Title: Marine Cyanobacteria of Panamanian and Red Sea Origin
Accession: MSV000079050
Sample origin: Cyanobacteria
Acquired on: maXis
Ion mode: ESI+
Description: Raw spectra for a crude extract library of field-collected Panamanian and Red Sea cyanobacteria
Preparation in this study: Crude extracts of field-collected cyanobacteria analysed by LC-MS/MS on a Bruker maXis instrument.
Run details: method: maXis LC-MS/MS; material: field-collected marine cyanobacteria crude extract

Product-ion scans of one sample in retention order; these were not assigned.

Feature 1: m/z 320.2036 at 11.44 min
124.022 4
127.008 3
138.036 3
140.016 14
152.017 20
153.025 20
154.031 4
166.031 9
168.025 4
180.044 3
193.199 3
210.098 3
236.163 4
302.197 3
320.206 100

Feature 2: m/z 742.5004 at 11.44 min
320.204 19
321.207 4
352.231 33
353.234 8
354.242 4
374.213 100
375.216 27
388.282 4
390.184 10
390.243 10
391.283 40
392.284 10

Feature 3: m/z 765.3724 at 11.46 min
368.262 24
369.266 6
374.214 16
375.217 7
413.267 8
414.153 100
415.157 19
416.150 53
417.153 9
420.253 31
765.376 40

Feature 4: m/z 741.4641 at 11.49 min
352.230 4
374.213 100
375.214 23
376.212 7
388.279 4
390.186 6
390.244 30
391.245 7
391.281 12

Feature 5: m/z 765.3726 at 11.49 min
167.005 5
230.739 5
252.140 7
313.271 5
352.228 8
368.262 21
369.264 7
370.264 7
374.212 58
375.218 10
412.350 7
413.267 18
414.151 100
414.272 10
415.154 31
416.151 55
417.142 9
418.153 8
418.232 8
420.249 21
645.362 6
765.376 82

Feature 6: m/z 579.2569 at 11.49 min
134.098 6
152.065 7
201.121 8
228.137 6
251.156 11
280.157 7
369.161 7
420.228 7
421.239 9
461.246 5
476.265 8
488.223 8
503.243 41
504.244 12
505.246 6
522.226 9
535.271 31
536.286 6
551.283 6
576.436 7
577.509 8
579.259 100

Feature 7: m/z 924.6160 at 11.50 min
248.127 5
266.140 5
460.265 6
512.373 5
572.393 100
573.394 49
574.401 10
922.010 14
923.027 6

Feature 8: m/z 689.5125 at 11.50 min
320.206 40
321.209 10
322.205 5
352.231 100
353.233 26
354.228 7
689.516 22

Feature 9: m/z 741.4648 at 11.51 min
374.213 100
375.215 31
376.215 11
377.212 5
379.216 5
388.232 12
388.279 6
390.244 57
391.246 11
391.276 11
393.294 4
564.491 10
738.637 6

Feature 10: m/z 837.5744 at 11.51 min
374.223 10
375.234 7
486.356 100
487.358 41
488.359 10

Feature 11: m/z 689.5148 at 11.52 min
320.203 34
321.205 12
322.212 7
352.230 100
353.234 18
354.245 12
355.235 4
687.471 7
689.512 26

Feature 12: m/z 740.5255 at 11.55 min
237.224 10
320.125 10
352.228 8
359.195 7
374.210 37
376.227 21
387.320 9
388.228 20
388.282 11
389.229 14
390.249 16
391.313 8
393.299 9
426.171 10
564.494 26
565.498 15
641.361 8
737.441 8
737.502 10
738.431 15
738.623 9
740.526 100
